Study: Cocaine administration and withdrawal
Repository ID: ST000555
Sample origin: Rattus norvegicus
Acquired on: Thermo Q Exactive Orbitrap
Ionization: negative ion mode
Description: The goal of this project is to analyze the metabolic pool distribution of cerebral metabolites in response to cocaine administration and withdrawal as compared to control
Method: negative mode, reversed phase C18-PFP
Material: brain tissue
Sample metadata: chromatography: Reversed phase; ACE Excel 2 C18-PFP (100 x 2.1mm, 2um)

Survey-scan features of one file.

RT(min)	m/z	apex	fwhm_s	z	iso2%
1.55	389.0	8.6e3	3	1	-
1.55	811.1	3.3e4	3	1	-
1.55	257.1	2.7e4	2	-	-
1.55	567.2	2.5e4	2	1	-
1.55	451.1	2.0e4	2	-	-
1.55	833.2	1.2e4	2	-	-
1.55	228.2	1.1e4	2	-	-
1.55	629.1	1.1e4	3	1	-
1.55	476.2	8.7e3	4	-	-
1.55	427.2	8.6e3	3	1	-
1.55	627.2	7.5e3	2	1	-
1.55	972.9	7.1e3	1	-	-
1.56	452.2	1.0e4	13	-	-
1.56	836.1	7.3e3	2	-	-
1.56	719.4	6.7e3	2	-	-
1.57	557.2	1.7e4	2	1	20
1.57	301.1	1.4e4	2	-	-
1.57	802.2	4.3e4	2	-	-
1.57	542.9	2.9e4	2	1	-
1.57	135.0	2.9e4	2	1	-
1.57	825.0	2.1e4	2	1	20
1.57	330.1	1.8e4	2	-	-
1.57	865.8	1.3e4	3	-	-
1.57	598.0	1.1e4	2	1	-
1.58	697.0	4.3e4	3	1	-
1.58	208.0	2.5e4	2	-	-
1.58	420.2	2.3e4	2	1	-
1.58	307.2	9.1e3	3	-	-
1.58	634.2	5.9e3	5	-	-
1.59	229.1	1.3e4	2	-	-
1.59	393.1	8.3e3	2	-	-
1.59	859.1	7.8e3	2	1	-
1.60	372.2	2.5e4	2	1	-
1.60	909.3	2.1e4	2	-	-
1.60	591.2	1.5e4	2	1	-
1.60	378.1	8.9e3	1	-	-
1.60	655.9	8.1e3	2	1	-
1.60	402.2	5.9e3	2	1	-
1.61	369.2	2.3e4	2	1	-
1.61	761.2	1.1e4	2	1	-
1.61	664.0	1.0e4	2	-	-
1.61	668.1	6.6e3	3	-	-
1.61	663.1	6.0e3	3	-	-
1.61	695.0	2.9e4	2	1	-
1.61	328.0	9.5e3	3	-	-
1.61	288.1	8.7e3	2	1	-
1.61	435.2	8.5e3	4	-	-
1.61	847.2	8.3e3	2	-	-
1.62	848.0	5.0e4	1	1	15
1.62	259.1	3.4e4	2	1	-
1.62	566.1	2.1e4	2	-	-
1.62	587.2	1.6e4	2	1	29
1.62	126.1	1.0e4	2	-	-
1.62	322.1	9.7e3	3	-	-
1.62	871.1	9.2e3	3	-	-
1.62	895.9	8.5e3	2	1	-
1.62	978.7	7.6e3	2	1	-
1.62	374.0	6.8e3	2	-	-
1.63	565.2	2.4e4	3	-	-
1.63	316.1	1.8e4	2	1	-
1.63	330.1	1.4e4	2	-	-
1.63	564.4	8.3e3	2	-	-
1.63	882.1	6.0e3	4	-	-
1.64	228.1	2.6e4	2	-	-
1.64	383.2	2.0e4	2	-	-
1.64	134.1	1.5e4	2	-	-
1.64	434.2	7.2e3	14	-	-
1.64	187.1	6.3e3	4	-	-
1.64	251.1	1.3e4	2	-	-
1.64	393.1	8.3e3	2	-	-
1.64	256.2	7.2e3	3	-	-
1.64	341.0	7.1e3	2	-	-
1.65	454.2	1.2e4	2	1	-
1.65	419.3	1.1e4	3	-	-
1.65	677.3	9.3e3	2	1	-
1.65	445.2	8.6e3	1	-	-
1.65	325.2	8.0e3	2	-	-
1.65	971.7	6.8e3	4	-	-
1.65	245.1	6.1e3	3	-	-
1.65	590.1	5.9e3	6	-	-
1.66	344.0	4.8e4	2	1	5
1.66	158.1	2.2e4	2	1	-
1.66	436.3	9.9e3	2	-	-
1.66	542.2	7.7e3	2	1	-
1.67	255.2	2.7e4	2	-	-
1.67	281.3	2.2e4	2	-	-
1.67	316.1	2.0e4	2	-	-
1.68	164.0	2.5e4	2	-	-
1.68	484.9	2.0e4	1	1	18
1.68	137.0	1.2e4	4	-	-
1.68	774.4	6.4e3	3	-	-
1.68	244.2	6.1e3	2	-	-
1.68	157.1	4.2e4	2	-	-
1.68	192.0	2.0e4	2	-	-
1.68	437.3	1.2e4	2	-	-
1.69	176.0	4.9e4	4	1	-
1.69	475.2	1.3e4	3	1	-
1.69	269.1	1.2e4	2	1	-
1.69	242.0	1.2e4	2	-	-
1.69	175.1	8.7e3	3	-	-
